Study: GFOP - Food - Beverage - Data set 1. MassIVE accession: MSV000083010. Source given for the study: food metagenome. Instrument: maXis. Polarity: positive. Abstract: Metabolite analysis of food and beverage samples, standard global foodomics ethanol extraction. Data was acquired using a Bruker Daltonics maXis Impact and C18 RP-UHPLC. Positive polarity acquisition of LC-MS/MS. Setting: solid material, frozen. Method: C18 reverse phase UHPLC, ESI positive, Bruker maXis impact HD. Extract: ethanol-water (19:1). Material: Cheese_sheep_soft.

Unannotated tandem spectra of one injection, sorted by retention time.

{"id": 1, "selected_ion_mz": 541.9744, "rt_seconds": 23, "data": [[70.066,11],[110.071,25],[129.102,7],[155.093,8],[157.102,8],[183.149,7],[185.092,6],[186.087,5],[227.103,6],[231.123,32],[232.127,5],[238.165,4],[245.113,100],[246.116,13],[246.164,9],[251.156,12],[254.160,7],[266.124,10],[271.186,6],[294.690,4],[308.687,6],[332.145,9],[351.232,8],[365.229,9],[382.256,9],[422.263,6],[460.940,5],[474.293,6],[483.809,4],[488.801,14],[489.302,9],[491.321,16],[492.323,5],[519.315,26],[520.318,8],[541.974,7]]}

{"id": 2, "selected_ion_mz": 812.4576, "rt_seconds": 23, "data": [[231.124,1],[245.113,9],[254.161,2],[266.123,1],[332.146,3],[382.257,2],[488.802,3],[489.301,2],[491.322,1],[519.315,5],[520.318,1],[561.836,4],[562.338,2],[590.346,3],[590.848,2],[632.892,3],[633.392,2],[646.888,7],[647.389,5],[647.891,2],[681.399,4],[681.898,4],[682.400,2],[690.405,12],[690.906,9],[691.406,5],[691.908,1],[701.457,1],[729.453,2],[746.480,1],[767.368,2],[803.453,4],[803.949,5],[804.450,4],[804.950,2],[812.457,100]]}

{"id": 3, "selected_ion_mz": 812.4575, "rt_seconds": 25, "data": [[157.107,1],[231.124,2],[245.113,10],[254.162,2],[266.125,2],[332.145,3],[382.256,2],[488.800,3],[489.301,2],[506.319,1],[519.315,6],[520.317,2],[561.835,4],[562.337,3],[590.347,2],[590.851,2],[632.891,3],[633.393,2],[646.889,7],[647.389,5],[647.889,2],[681.399,5],[681.900,4],[682.398,2],[690.404,12],[690.906,9],[691.407,4],[701.458,1],[729.452,2],[746.478,1],[767.369,2],[803.454,4],[803.950,5],[804.451,4],[804.948,2],[812.457,100]]}

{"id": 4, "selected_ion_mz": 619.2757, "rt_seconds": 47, "data": [[130.050,5],[147.076,31],[171.075,12],[182.044,43],[183.049,4],[183.149,84],[184.152,9],[199.071,4],[211.144,31],[212.146,4],[246.043,13],[260.160,19],[263.069,45],[264.073,5],[331.953,7],[339.200,5],[351.959,6],[353.955,4],[357.213,100],[358.216,19],[360.123,7],[393.971,14],[409.208,4],[413.977,11],[415.972,10],[445.211,15],[455.987,14],[457.984,5],[473.206,16],[475.993,15],[477.988,30],[540.006,83],[541.009,7],[555.278,5],[558.017,30],[619.276,6]]}

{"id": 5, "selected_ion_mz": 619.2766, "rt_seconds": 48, "data": [[130.049,5],[147.076,40],[171.076,12],[182.045,49],[183.048,5],[183.149,100],[184.152,13],[199.071,5],[211.144,34],[212.146,5],[246.043,13],[260.160,21],[263.070,56],[264.072,8],[289.943,4],[331.954,5],[351.961,5],[357.214,100],[358.216,20],[360.122,9],[381.213,4],[393.971,12],[409.206,4],[413.977,9],[415.972,8],[445.212,15],[455.988,11],[473.206,15],[474.208,4],[475.993,13],[477.990,24],[540.006,66],[541.008,4],[555.279,5],[558.016,23],[619.278,7]]}

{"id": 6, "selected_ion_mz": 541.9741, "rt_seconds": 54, "data": [[70.067,6],[86.098,4],[110.071,24],[129.101,5],[155.094,5],[157.101,7],[183.150,9],[185.090,8],[227.103,6],[231.125,32],[237.140,5],[245.113,100],[246.119,12],[246.163,10],[251.154,11],[253.173,5],[266.125,7],[266.160,5],[271.186,9],[308.687,5],[323.151,8],[332.144,13],[351.232,7],[365.228,10],[382.255,11],[422.262,5],[460.938,5],[483.799,5],[488.802,6],[489.307,7],[491.319,10],[492.319,6],[498.309,4],[519.315,24],[520.315,8],[541.972,11]]}

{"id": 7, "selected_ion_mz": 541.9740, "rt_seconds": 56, "data": [[70.067,10],[101.072,11],[110.072,32],[129.102,7],[148.062,6],[155.090,6],[157.100,9],[182.094,9],[183.075,6],[183.149,10],[186.091,7],[226.155,7],[231.124,31],[232.128,6],[238.168,7],[245.113,100],[246.118,16],[246.161,12],[251.155,15],[254.160,7],[260.163,7],[266.128,6],[308.688,10],[328.163,7],[332.142,12],[351.234,8],[365.231,9],[382.255,6],[488.798,12],[489.809,7],[491.322,21],[492.320,7],[506.819,6],[519.314,23],[520.323,8],[528.280,7]]}

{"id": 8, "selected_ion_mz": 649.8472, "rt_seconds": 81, "data": [[84.081,22],[129.102,62],[130.046,8],[147.077,22],[155.114,11],[182.127,8],[183.111,9],[183.148,22],[200.139,13],[264.167,8],[271.210,8],[281.198,19],[282.185,6],[299.205,57],[300.211,14],[357.209,12],[371.174,9],[468.748,7],[552.288,6],[562.819,11],[563.313,11],[568.308,6],[576.809,7],[577.315,6],[577.811,6],[617.851,21],[618.335,10],[649.847,100]]}

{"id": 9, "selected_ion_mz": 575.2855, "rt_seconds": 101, "data": [[86.096,10],[125.070,10],[153.102,20],[181.097,64],[182.101,9],[183.148,28],[193.133,21],[200.102,29],[201.086,37],[211.145,13],[217.100,19],[218.114,47],[220.142,10],[221.128,46],[242.149,17],[245.095,52],[249.123,14],[266.149,35],[266.185,12],[276.170,19],[294.180,66],[295.186,14],[331.197,13],[339.202,16],[340.168,17],[358.179,100],[359.182,15],[421.209,15],[422.239,25],[428.250,21],[486.238,23],[511.287,78],[512.290,20],[557.277,9],[558.267,8],[575.284,78]]}

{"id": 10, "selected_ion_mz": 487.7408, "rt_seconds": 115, "data": [[84.046,16],[129.102,60],[133.060,23],[155.080,14],[183.149,70],[192.088,12],[200.102,63],[201.087,52],[203.103,10],[218.113,27],[228.120,31],[231.097,16],[240.141,11],[265.115,16],[268.140,34],[274.118,71],[285.167,12],[311.180,14],[324.189,11],[324.677,12],[328.208,17],[333.191,36],[333.691,20],[356.185,18],[356.680,21],[365.191,43],[365.692,18],[372.202,16],[383.166,61],[384.167,18],[400.194,100],[401.193,22],[438.200,14],[455.239,46],[456.236,22],[483.234,32]]}

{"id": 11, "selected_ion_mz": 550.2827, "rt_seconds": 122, "data": [[70.067,3],[130.051,11],[147.077,14],[183.150,9],[188.068,14],[198.123,3],[213.136,3],[249.125,9],[265.153,3],[285.122,5],[287.135,100],[288.140,14],[291.159,3],[323.143,8],[325.679,4],[339.170,5],[357.224,3],[371.172,4],[372.179,10],[372.681,4],[381.719,10],[382.217,3],[413.717,29],[414.221,16],[427.718,8],[431.246,3],[463.245,11],[463.756,7],[468.753,3],[477.761,3],[480.216,4],[497.240,4],[500.752,16],[501.242,4],[547.226,4],[550.289,3]]}

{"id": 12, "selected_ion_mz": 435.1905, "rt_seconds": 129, "data": [[143.039,31],[144.045,7],[153.021,6],[161.048,43],[171.034,11],[179.059,54],[189.045,45],[190.050,6],[198.048,15],[207.054,100],[208.057,5],[216.060,8],[225.065,50],[226.071,7],[229.111,10],[235.050,11],[243.071,4],[246.078,7],[247.121,37],[248.118,7],[253.061,5],[255.084,21],[275.117,16],[276.121,6],[293.128,72],[294.133,7],[303.110,8],[321.122,36],[339.136,23],[340.138,6]]}
